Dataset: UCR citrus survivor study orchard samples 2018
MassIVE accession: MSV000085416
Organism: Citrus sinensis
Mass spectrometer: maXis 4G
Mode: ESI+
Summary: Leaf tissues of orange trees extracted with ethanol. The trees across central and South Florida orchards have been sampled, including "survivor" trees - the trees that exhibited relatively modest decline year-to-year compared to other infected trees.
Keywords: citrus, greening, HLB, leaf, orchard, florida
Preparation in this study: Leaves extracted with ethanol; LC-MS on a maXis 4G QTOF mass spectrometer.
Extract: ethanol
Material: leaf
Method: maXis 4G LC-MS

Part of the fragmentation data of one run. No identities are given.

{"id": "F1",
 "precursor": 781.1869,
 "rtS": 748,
 "ions": [[90.976, 7], [179.070, 9], [179.101, 7], [225.040, 8], [226.955, 10], [233.098, 5], [262.252, 6], [339.281, 5], [356.074, 6], [365.153, 6], [371.095, 9], [491.313, 9], [574.478, 13], [575.481, 9], [578.551, 6], [713.314, 7], [767.576, 6], [777.593, 7], [777.639, 7], [778.539, 6], [779.468, 6], [781.191, 100]]}

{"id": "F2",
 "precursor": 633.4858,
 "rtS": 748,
 "ions": [[80.949, 16], [119.084, 11], [123.043, 13], [138.059, 9], [180.118, 9], [181.087, 12], [195.094, 10], [339.293, 8], [341.307, 10], [405.210, 10], [515.431, 11], [539.294, 8], [557.433, 17], [559.500, 8], [574.483, 100], [575.486, 29], [630.337, 10], [630.484, 10], [631.341, 14], [631.482, 24], [631.534, 23], [633.489, 69]]}

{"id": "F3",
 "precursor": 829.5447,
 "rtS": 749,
 "ions": [[217.120, 2], [265.142, 8], [266.144, 2], [321.205, 6], [459.308, 5], [469.293, 7], [470.291, 2], [487.304, 39], [488.311, 12], [569.380, 6], [574.483, 8], [575.477, 2], [587.392, 16], [588.395, 4], [790.543, 2], [811.534, 7], [812.544, 5], [825.543, 5], [825.650, 2], [826.546, 2], [827.611, 3], [829.542, 100]]}

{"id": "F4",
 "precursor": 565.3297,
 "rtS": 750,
 "ions": [[123.043, 3], [207.101, 3], [207.211, 2], [223.093, 3], [226.959, 2], [229.088, 3], [238.078, 2], [239.098, 3], [243.063, 2], [261.185, 2], [282.281, 5], [299.306, 3], [304.256, 3], [310.301, 5], [311.294, 4], [348.292, 3], [425.970, 3], [547.476, 2], [563.276, 3], [563.412, 4], [563.464, 3], [565.330, 100]]}

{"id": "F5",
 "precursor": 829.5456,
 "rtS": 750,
 "ions": [[217.121, 3], [249.180, 4], [265.140, 14], [305.211, 2], [321.202, 6], [459.308, 5], [460.302, 2], [469.295, 7], [487.305, 41], [488.304, 14], [489.310, 3], [569.382, 3], [587.389, 14], [588.389, 3], [589.395, 2], [811.526, 11], [812.545, 3], [813.545, 3], [825.552, 9], [826.551, 8], [827.559, 2], [829.543, 100]]}

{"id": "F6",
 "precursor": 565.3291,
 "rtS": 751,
 "ions": [[123.118, 7], [131.070, 6], [134.105, 6], [151.146, 5], [161.130, 8], [181.084, 5], [229.083, 7], [237.114, 7], [239.095, 8], [267.112, 7], [310.311, 15], [311.321, 6], [330.268, 6], [336.125, 10], [546.487, 12], [547.486, 10], [561.443, 6], [562.469, 8], [563.282, 9], [563.423, 7], [563.469, 6], [565.329, 100]]}

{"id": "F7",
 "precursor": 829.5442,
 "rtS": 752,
 "ions": [[160.119, 5], [265.141, 15], [295.155, 6], [438.888, 5], [469.289, 10], [470.287, 6], [487.301, 50], [488.310, 11], [489.310, 7], [529.458, 5], [531.342, 9], [555.400, 6], [569.384, 6], [587.387, 22], [588.395, 11], [811.529, 10], [812.544, 11], [825.546, 13], [826.539, 8], [827.442, 5], [827.577, 7], [829.543, 100]]}

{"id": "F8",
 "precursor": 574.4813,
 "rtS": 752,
 "ions": [[81.032, 11], [105.004, 9], [123.040, 10], [125.057, 27], [180.083, 7], [211.088, 7], [243.173, 28], [251.065, 9], [281.230, 6], [282.285, 7], [311.150, 8], [324.291, 13], [345.240, 76], [346.247, 13], [349.143, 20], [350.144, 7], [554.519, 9], [571.249, 6], [571.446, 15], [572.331, 9], [572.512, 7], [574.478, 100]]}

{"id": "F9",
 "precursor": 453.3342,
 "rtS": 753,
 "ions": [[80.023, 3], [150.065, 3], [151.073, 3], [166.986, 3], [175.039, 4], [181.082, 5], [187.036, 50], [188.040, 12], [189.055, 3], [205.053, 4], [221.156, 3], [223.097, 6], [229.085, 15], [230.092, 4], [293.132, 4], [353.161, 3], [369.188, 3], [410.946, 3], [411.254, 3], [451.234, 12], [451.274, 5], [453.335, 100]]}

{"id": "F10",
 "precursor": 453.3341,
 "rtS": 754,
 "ions": [[83.085, 2], [173.066, 2], [174.138, 2], [175.036, 3], [179.068, 2], [183.061, 2], [187.036, 63], [187.117, 2], [188.038, 7], [189.044, 5], [195.070, 2], [205.045, 3], [209.080, 3], [223.118, 2], [225.080, 2], [229.089, 4], [267.115, 3], [323.147, 2], [341.155, 3], [391.190, 2], [451.233, 7], [453.336, 100]]}

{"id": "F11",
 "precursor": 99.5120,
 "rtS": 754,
 "ions": [[79.001, 10], [88.004, 45], [89.002, 7], [97.009, 100], [98.007, 11]]}

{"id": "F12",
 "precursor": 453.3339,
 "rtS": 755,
 "ions": [[109.101, 2], [123.039, 2], [149.097, 2], [179.104, 4], [187.036, 87], [188.040, 13], [193.085, 2], [194.957, 2], [213.083, 2], [223.097, 2], [229.085, 3], [365.186, 2], [451.235, 6], [451.273, 3], [453.335, 100]]}

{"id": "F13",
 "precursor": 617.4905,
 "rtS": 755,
 "ions": [[117.073, 2], [123.082, 1], [165.085, 2], [197.083, 2], [201.171, 2], [209.085, 1], [295.114, 2], [311.151, 2], [335.261, 3], [341.301, 2], [365.288, 2], [367.307, 1], [370.198, 2], [380.201, 2], [519.353, 2], [614.463, 2], [615.324, 3], [615.361, 2], [615.478, 8], [615.515, 5], [615.586, 15], [617.490, 100]]}

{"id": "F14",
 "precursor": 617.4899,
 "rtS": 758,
 "ions": [[123.042, 1], [123.083, 1], [215.083, 1], [260.174, 1], [261.217, 1], [293.178, 1], [313.268, 1], [335.261, 2], [341.307, 2], [343.223, 2], [365.271, 2], [505.243, 1], [538.328, 1], [599.459, 1], [601.522, 1], [614.494, 1], [615.244, 1], [615.303, 1], [615.342, 1], [615.466, 2], [615.580, 5], [617.492, 100]]}

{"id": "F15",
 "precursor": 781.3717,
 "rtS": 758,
 "ions": [[109.099, 13], [161.129, 12], [165.088, 12], [212.827, 13], [230.094, 13], [238.098, 12], [327.164, 13], [335.213, 12], [335.258, 19], [653.465, 18], [671.274, 12], [697.278, 34], [698.297, 19], [700.321, 12], [712.297, 62], [713.308, 42], [714.299, 18], [760.608, 12], [778.585, 64], [779.513, 33], [779.572, 15], [781.365, 100]]}

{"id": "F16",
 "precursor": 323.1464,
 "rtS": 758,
 "ions": [[142.973, 4], [153.053, 5], [203.020, 4], [213.055, 10], [215.069, 5], [217.050, 6], [225.092, 5], [235.129, 9], [239.072, 10], [255.061, 10], [263.130, 5], [265.107, 5], [269.091, 4], [281.079, 42], [282.081, 13], [285.118, 5], [294.074, 8], [297.111, 10], [299.090, 8], [309.776, 4], [321.139, 8], [323.145, 100]]}

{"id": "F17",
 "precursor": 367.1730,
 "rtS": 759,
 "ions": [[82.946, 33], [109.066, 18], [123.042, 67], [137.058, 23], [144.995, 22], [164.086, 28], [181.086, 21], [186.083, 27], [233.144, 20], [237.110, 50], [253.142, 19], [255.114, 19], [267.073, 21], [305.132, 32], [305.164, 22], [307.153, 23], [312.088, 23], [324.912, 19], [326.032, 20], [331.349, 19], [365.153, 42], [365.198, 100]]}

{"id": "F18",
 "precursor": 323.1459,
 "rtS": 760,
 "ions": [[81.066, 5], [183.079, 6], [185.055, 6], [211.097, 5], [213.049, 6], [229.059, 5], [237.110, 7], [239.072, 7], [243.879, 5], [261.895, 9], [262.170, 5], [271.097, 5], [281.081, 31], [282.083, 7], [297.118, 8], [299.089, 7], [300.094, 7], [321.130, 9], [321.166, 8], [321.232, 7], [321.253, 5], [323.149, 100]]}

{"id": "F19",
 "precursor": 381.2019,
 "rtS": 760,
 "ions": [[94.043, 8], [109.104, 9], [115.053, 8], [121.054, 7], [124.087, 16], [169.065, 8], [215.083, 10], [237.097, 9], [238.120, 7], [255.085, 7], [256.716, 7], [257.081, 20], [259.094, 14], [271.092, 9], [281.139, 11], [298.123, 8], [313.144, 100], [314.148, 29], [338.188, 8], [340.362, 11], [363.288, 14], [379.170, 20]]}

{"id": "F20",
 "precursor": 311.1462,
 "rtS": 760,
 "ions": [[129.954, 18], [140.999, 19], [157.129, 26], [163.070, 26], [195.136, 32], [197.123, 19], [204.097, 19], [208.046, 24], [214.055, 18], [215.067, 26], [216.036, 28], [228.059, 19], [237.108, 87], [238.109, 33], [243.071, 51], [244.074, 21], [257.078, 18], [258.085, 18], [260.055, 21], [268.127, 18], [306.029, 21], [309.128, 100]]}

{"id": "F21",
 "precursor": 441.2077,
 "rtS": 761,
 "ions": [[116.078, 16], [121.063, 20], [123.041, 65], [123.117, 17], [137.058, 37], [138.065, 16], [155.112, 18], [159.120, 22], [164.078, 18], [165.046, 18], [185.054, 21], [193.113, 20], [195.101, 17], [235.133, 20], [237.106, 37], [252.148, 20], [267.134, 20], [281.142, 17], [337.161, 18], [439.198, 47], [439.237, 44], [441.211, 100]]}

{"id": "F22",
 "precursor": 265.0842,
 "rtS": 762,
 "ions": [[120.045, 16], [131.048, 9], [134.061, 8], [151.056, 4], [179.071, 11], [191.954, 9], [205.088, 8], [208.057, 7], [222.862, 9], [223.090, 11], [224.069, 7], [263.169, 9], [263.197, 10], [265.085, 100]]}

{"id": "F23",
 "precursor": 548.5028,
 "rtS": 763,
 "ions": [[109.101, 9], [123.039, 15], [123.116, 11], [137.057, 11], [195.100, 18], [221.115, 11], [229.085, 9], [261.107, 13], [264.269, 31], [272.024, 8], [276.270, 100], [277.268, 21], [294.277, 24], [298.354, 13], [339.176, 11], [417.290, 9], [530.497, 27], [531.498, 11], [532.490, 13], [545.370, 10], [545.457, 25], [548.498, 82]]}

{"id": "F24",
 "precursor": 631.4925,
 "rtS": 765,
 "ions": [[118.085, 19], [177.125, 21], [181.082, 20], [203.178, 19], [211.097, 19], [237.115, 24], [253.148, 25], [293.175, 18], [295.110, 23], [312.145, 19], [396.217, 20], [396.255, 27], [397.262, 23], [403.201, 23], [439.240, 21], [615.561, 27], [621.602, 20], [628.292, 18], [629.313, 44], [629.466, 37], [629.541, 34], [631.485, 100]]}

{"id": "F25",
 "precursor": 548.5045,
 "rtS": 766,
 "ions": [[95.086, 26], [97.063, 29], [135.115, 24], [149.134, 19], [237.082, 20], [264.271, 42], [269.131, 17], [276.269, 100], [284.129, 18], [298.345, 47], [303.197, 19], [310.102, 23], [338.301, 22], [369.321, 30], [381.359, 21], [519.506, 23], [530.502, 32], [545.254, 21], [545.324, 19], [545.452, 24], [546.456, 21], [548.508, 85]]}

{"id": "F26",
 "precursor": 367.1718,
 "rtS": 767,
 "ions": [[97.064, 18], [117.096, 9], [137.057, 39], [147.122, 10], [151.036, 9], [163.076, 16], [176.074, 16], [179.106, 14], [193.083, 15], [195.098, 9], [203.059, 10], [226.038, 10], [237.109, 21], [237.140, 9], [261.141, 9], [277.155, 9], [293.143, 9], [305.169, 11], [335.117, 12], [365.159, 26], [365.195, 52], [367.171, 100]]}

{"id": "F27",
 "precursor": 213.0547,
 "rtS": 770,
 "ions": [[99.043, 11], [118.966, 17], [129.046, 11], [131.005, 6], [154.057, 9], [157.066, 10], [158.074, 6], [159.043, 11], [161.060, 8], [171.981, 11], [185.058, 35], [187.039, 10], [213.056, 100]]}

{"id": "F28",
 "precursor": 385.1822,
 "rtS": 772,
 "ions": [[83.029, 17], [107.090, 24], [123.040, 37], [137.056, 44], [162.064, 16], [176.083, 21], [177.089, 15], [179.059, 15], [180.107, 24], [181.088, 31], [183.068, 31], [194.092, 25], [211.093, 15], [212.096, 19], [237.110, 21], [253.103, 34], [255.089, 15], [255.121, 49], [345.239, 27], [383.172, 54], [383.208, 25], [385.188, 100]]}

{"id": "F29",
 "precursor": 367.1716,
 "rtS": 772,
 "ions": [[123.043, 70], [137.058, 42], [145.099, 22], [165.050, 16], [181.085, 19], [183.064, 28], [193.082, 22], [197.044, 14], [197.071, 18], [205.083, 14], [222.201, 19], [223.076, 16], [235.097, 14], [237.110, 33], [243.066, 14], [279.138, 15], [305.179, 15], [319.243, 16], [365.157, 41], [365.181, 56], [365.267, 14], [367.168, 100]]}

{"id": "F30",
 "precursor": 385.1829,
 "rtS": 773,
 "ions": [[81.035, 25], [107.085, 25], [109.026, 18], [116.073, 18], [119.087, 33], [121.061, 30], [123.040, 78], [123.076, 23], [137.057, 64], [166.137, 26], [179.070, 35], [197.082, 20], [211.076, 23], [237.109, 37], [255.120, 60], [271.114, 19], [305.008, 21], [311.143, 41], [345.243, 31], [383.168, 94], [383.203, 100], [385.178, 74]]}

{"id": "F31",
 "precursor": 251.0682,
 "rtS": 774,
 "ions": [[113.094, 15], [115.964, 13], [123.041, 11], [135.115, 10], [137.050, 10], [191.069, 20], [192.060, 7], [193.116, 11], [195.063, 24], [198.093, 8], [198.862, 12], [201.103, 13], [214.062, 7], [221.918, 17], [236.169, 4], [249.126, 13], [249.186, 6], [251.072, 100]]}

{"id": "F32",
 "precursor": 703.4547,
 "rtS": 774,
 "ions": [[109.103, 13], [119.087, 16], [123.041, 26], [152.074, 16], [193.121, 16], [209.078, 28], [225.075, 13], [255.128, 16], [315.091, 12], [345.246, 12], [345.274, 12], [349.181, 12], [383.172, 19], [573.479, 14], [576.494, 20], [620.954, 12], [699.610, 15], [700.531, 24], [701.335, 14], [701.410, 15], [701.547, 47], [703.453, 100]]}

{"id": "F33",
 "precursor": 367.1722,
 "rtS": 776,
 "ions": [[85.064, 14], [95.046, 19], [97.063, 17], [111.079, 22], [123.094, 16], [137.051, 21], [152.070, 15], [193.090, 24], [197.064, 20], [218.051, 14], [231.136, 19], [237.113, 33], [239.122, 14], [251.129, 19], [266.112, 20], [303.003, 14], [307.156, 42], [352.339, 16], [365.127, 30], [365.186, 84], [365.296, 15], [367.171, 100]]}

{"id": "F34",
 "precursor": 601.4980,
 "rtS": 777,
 "ions": [[125.057, 7], [147.120, 4], [159.120, 5], [175.111, 5], [183.086, 5], [192.079, 4], [237.112, 7], [243.172, 14], [263.131, 5], [271.128, 5], [283.119, 11], [345.246, 17], [346.240, 9], [458.695, 5], [521.223, 6], [577.266, 4], [586.537, 5], [598.490, 6], [599.331, 9], [599.418, 5], [599.532, 9], [601.497, 100]]}

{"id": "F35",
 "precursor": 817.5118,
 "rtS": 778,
 "ions": [[123.042, 12], [135.120, 6], [181.084, 7], [183.058, 9], [216.117, 6], [217.045, 5], [217.119, 10], [219.125, 7], [237.115, 6], [249.004, 7], [353.263, 20], [354.270, 13], [411.247, 12], [437.118, 6], [580.294, 10], [591.497, 73], [592.496, 23], [813.603, 6], [815.418, 9], [815.600, 11], [815.666, 6], [817.515, 100]]}

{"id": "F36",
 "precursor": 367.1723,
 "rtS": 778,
 "ions": [[99.084, 21], [121.049, 16], [123.043, 75], [137.058, 18], [138.064, 16], [180.074, 19], [181.081, 27], [183.063, 22], [185.047, 20], [235.140, 18], [237.105, 42], [247.097, 18], [249.107, 24], [281.117, 18], [293.149, 17], [309.173, 20], [326.155, 20], [347.010, 16], [365.161, 28], [365.192, 68], [365.286, 20], [367.175, 100]]}

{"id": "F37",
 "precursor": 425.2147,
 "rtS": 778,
 "ions": [[80.947, 11], [102.078, 15], [121.062, 13], [123.043, 36], [137.057, 12], [163.111, 11], [177.094, 11], [179.068, 30], [181.081, 33], [193.085, 16], [197.077, 24], [217.161, 12], [252.121, 12], [255.113, 12], [279.149, 14], [291.198, 12], [309.124, 13], [351.426, 12], [365.222, 21], [405.100, 17], [423.205, 84], [425.211, 100]]}

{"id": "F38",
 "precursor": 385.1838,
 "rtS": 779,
 "ions": [[81.028, 19], [123.041, 43], [135.125, 17], [137.056, 36], [165.088, 32], [177.086, 29], [179.067, 31], [195.100, 26], [205.115, 15], [209.081, 19], [213.055, 18], [237.111, 29], [239.087, 16], [271.088, 17], [279.135, 19], [345.232, 36], [351.847, 16], [365.304, 17], [379.710, 17], [383.163, 95], [383.208, 48], [385.181, 100]]}

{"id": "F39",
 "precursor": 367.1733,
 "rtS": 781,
 "ions": [[124.045, 9], [137.055, 9], [137.133, 13], [154.099, 8], [179.070, 9], [181.085, 25], [183.055, 10], [195.064, 13], [223.091, 9], [235.134, 15], [237.107, 33], [237.267, 10], [277.111, 11], [293.140, 9], [297.094, 11], [307.141, 11], [309.125, 10], [311.096, 8], [352.188, 8], [365.156, 25], [365.190, 54], [367.169, 100]]}

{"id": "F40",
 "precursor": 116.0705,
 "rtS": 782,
 "ions": [[97.952, 2], [116.070, 100]]}

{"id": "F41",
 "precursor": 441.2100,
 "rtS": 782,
 "ions": [[113.072, 16], [115.072, 15], [119.082, 14], [123.041, 100], [125.020, 16], [132.102, 16], [159.115, 34], [163.077, 14], [179.108, 26], [193.081, 29], [194.090, 17], [197.080, 20], [223.094, 28], [253.108, 24], [255.123, 17], [295.142, 17], [337.116, 14], [368.197, 22], [399.363, 44], [439.197, 50], [439.233, 66], [441.204, 58]]}

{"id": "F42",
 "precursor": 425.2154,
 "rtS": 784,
 "ions": [[123.039, 24], [137.058, 21], [137.097, 19], [163.075, 22], [177.085, 18], [181.084, 17], [197.074, 16], [223.099, 19], [235.130, 38], [237.107, 34], [243.070, 19], [251.121, 21], [252.132, 18], [253.101, 19], [265.144, 16], [277.139, 17], [280.133, 15], [293.139, 21], [351.186, 19], [423.202, 87], [423.233, 73], [425.210, 100]]}

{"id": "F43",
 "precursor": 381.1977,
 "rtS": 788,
 "ions": [[123.040, 24], [165.077, 8], [181.091, 10], [193.088, 13], [203.028, 11], [206.091, 9], [209.071, 8], [219.043, 9], [229.038, 9], [229.089, 7], [237.111, 14], [245.086, 8], [252.182, 7], [253.111, 9], [257.081, 28], [258.095, 8], [313.145, 100], [314.146, 14], [321.135, 8], [379.172, 16], [379.211, 13], [379.244, 13]]}

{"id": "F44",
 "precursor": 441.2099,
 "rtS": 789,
 "ions": [[109.101, 25], [121.028, 18], [123.042, 45], [137.054, 35], [143.018, 17], [179.064, 21], [191.099, 26], [193.088, 47], [197.077, 25], [211.088, 18], [235.134, 31], [237.111, 20], [251.130, 30], [255.131, 24], [267.122, 39], [311.148, 26], [353.164, 23], [360.287, 18], [423.363, 19], [439.190, 56], [439.230, 99], [441.207, 100]]}

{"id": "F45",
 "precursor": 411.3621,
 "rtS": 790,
 "ions": [[83.084, 47], [90.977, 29], [108.054, 23], [121.028, 29], [121.065, 20], [178.166, 20], [205.195, 36], [209.078, 31], [223.094, 27], [225.073, 20], [231.208, 20], [237.110, 18], [249.142, 24], [253.111, 17], [272.001, 24], [291.149, 21], [349.207, 22], [409.178, 88], [409.223, 54], [409.263, 48], [409.389, 23], [411.358, 100]]}

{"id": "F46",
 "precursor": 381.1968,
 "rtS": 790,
 "ions": [[123.042, 10], [130.998, 6], [179.068, 8], [181.037, 9], [193.083, 8], [197.096, 7], [201.031, 6], [201.054, 11], [209.079, 6], [214.060, 7], [223.093, 5], [229.051, 6], [257.080, 12], [259.099, 6], [263.123, 6], [289.121, 6], [309.135, 7], [313.142, 100], [314.148, 18], [379.176, 22], [379.212, 11], [379.254, 16]]}

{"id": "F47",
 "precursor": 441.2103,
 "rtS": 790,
 "ions": [[116.068, 11], [123.042, 75], [125.054, 13], [153.052, 11], [179.064, 15], [179.106, 14], [181.086, 19], [191.106, 16], [193.088, 14], [195.096, 14], [197.080, 21], [217.089, 11], [235.129, 17], [250.114, 12], [251.123, 19], [311.148, 13], [369.191, 12], [393.008, 11], [404.187, 16], [438.232, 15], [439.222, 53], [441.215, 100]]}

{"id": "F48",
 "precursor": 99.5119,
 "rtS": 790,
 "ions": [[88.005, 55], [97.010, 100], [97.112, 8], [98.005, 36]]}

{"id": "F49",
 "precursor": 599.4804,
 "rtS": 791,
 "ions": [[95.085, 8], [123.043, 11], [153.047, 3], [163.107, 4], [166.057, 4], [181.083, 6], [209.078, 10], [210.136, 4], [227.065, 4], [237.119, 5], [261.176, 5], [277.139, 4], [279.118, 6], [289.172, 5], [345.246, 6], [361.934, 5], [523.260, 4], [537.305, 5], [596.379, 4], [597.277, 6], [597.313, 11], [599.479, 100]]}

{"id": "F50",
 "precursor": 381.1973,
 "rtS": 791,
 "ions": [[81.033, 6], [123.083, 7], [137.053, 8], [164.041, 6], [201.056, 18], [203.036, 6], [209.079, 14], [233.147, 9], [245.081, 8], [257.081, 31], [261.099, 6], [270.122, 9], [283.094, 8], [291.163, 6], [313.077, 7], [313.143, 100], [314.146, 15], [321.196, 7], [324.149, 9], [379.139, 7], [379.171, 17], [381.193, 54]]}

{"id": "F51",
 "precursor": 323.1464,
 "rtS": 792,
 "ions": [[115.963, 5], [120.018, 4], [123.043, 4], [147.041, 4], [175.117, 4], [183.078, 5], [187.041, 5], [191.065, 4], [213.055, 6], [239.072, 6], [241.051, 5], [253.087, 4], [261.892, 6], [269.124, 4], [281.081, 65], [282.084, 9], [299.092, 8], [310.225, 6], [321.149, 11], [321.171, 12], [321.237, 5], [323.148, 100]]}

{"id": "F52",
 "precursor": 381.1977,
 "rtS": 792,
 "ions": [[131.053, 9], [165.054, 9], [179.107, 10], [193.087, 12], [209.077, 10], [215.035, 12], [217.049, 11], [237.112, 21], [245.083, 8], [251.129, 9], [257.077, 12], [271.095, 18], [272.101, 11], [313.146, 100], [314.161, 11], [335.145, 10], [354.220, 8], [379.137, 9], [379.170, 40], [379.208, 25], [379.243, 12], [381.194, 79]]}

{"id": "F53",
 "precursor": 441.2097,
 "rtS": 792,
 "ions": [[116.069, 81], [123.039, 27], [125.018, 17], [137.059, 39], [163.072, 21], [181.084, 27], [183.045, 21], [197.081, 25], [209.081, 30], [219.119, 17], [223.093, 18], [235.134, 23], [237.110, 48], [243.069, 19], [253.096, 20], [281.110, 33], [321.165, 26], [353.198, 30], [367.168, 23], [439.165, 17], [439.224, 100], [439.322, 19]]}

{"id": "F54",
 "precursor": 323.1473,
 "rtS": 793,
 "ions": [[109.068, 6], [149.091, 5], [155.084, 8], [179.066, 5], [188.141, 5], [211.078, 5], [239.072, 11], [241.047, 10], [253.102, 6], [255.065, 5], [261.893, 9], [269.083, 9], [270.089, 9], [281.082, 40], [282.081, 13], [285.111, 7], [294.075, 13], [297.114, 7], [299.087, 17], [321.140, 7], [321.205, 8], [323.146, 100]]}

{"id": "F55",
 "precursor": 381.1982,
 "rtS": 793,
 "ions": [[94.044, 6], [123.042, 18], [137.055, 15], [175.039, 6], [191.070, 8], [193.086, 7], [209.075, 8], [223.095, 12], [243.099, 7], [257.080, 18], [271.096, 17], [303.152, 6], [307.152, 7], [313.143, 100], [314.145, 13], [321.070, 6], [321.139, 7], [321.208, 6], [379.134, 12], [379.172, 17], [379.213, 7], [379.259, 15]]}

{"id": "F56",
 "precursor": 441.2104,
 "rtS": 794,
 "ions": [[80.947, 16], [123.040, 34], [135.038, 17], [136.109, 17], [137.092, 18], [138.029, 16], [175.037, 19], [179.067, 27], [195.094, 23], [199.101, 16], [237.110, 25], [240.043, 20], [255.123, 19], [267.133, 18], [274.116, 22], [281.152, 18], [311.141, 28], [334.118, 20], [411.154, 16], [439.191, 38], [439.226, 66], [441.215, 100]]}

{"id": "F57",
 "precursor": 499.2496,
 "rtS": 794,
 "ions": [[123.042, 100], [179.107, 19], [181.082, 79], [195.098, 27], [253.078, 22], [253.108, 20], [253.152, 22], [259.094, 38], [260.100, 20], [271.113, 17], [295.151, 30], [323.141, 27], [367.171, 20], [367.211, 18], [384.107, 16], [423.200, 17], [423.237, 19], [465.288, 18], [496.254, 20], [497.231, 65], [497.271, 22], [499.252, 88]]}

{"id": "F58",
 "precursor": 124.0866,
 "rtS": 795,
 "ions": [[116.974, 4], [124.087, 100]]}

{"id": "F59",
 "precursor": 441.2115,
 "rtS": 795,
 "ions": [[115.077, 15], [116.056, 14], [121.061, 16], [123.043, 50], [137.053, 25], [153.051, 16], [177.093, 21], [181.086, 13], [197.077, 22], [209.077, 21], [223.096, 19], [235.139, 16], [236.136, 14], [251.135, 13], [252.124, 20], [253.101, 14], [279.117, 22], [291.165, 13], [379.213, 23], [439.177, 21], [439.228, 63], [441.213, 100]]}

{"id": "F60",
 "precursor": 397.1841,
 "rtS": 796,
 "ions": [[115.966, 13], [121.029, 24], [123.041, 37], [133.031, 18], [137.059, 26], [150.065, 15], [165.128, 12], [181.089, 15], [209.079, 86], [211.097, 18], [223.118, 13], [233.167, 13], [237.114, 26], [239.097, 13], [243.088, 12], [251.120, 14], [321.199, 13], [335.183, 18], [395.177, 30], [395.195, 44], [395.229, 29], [397.185, 100]]}
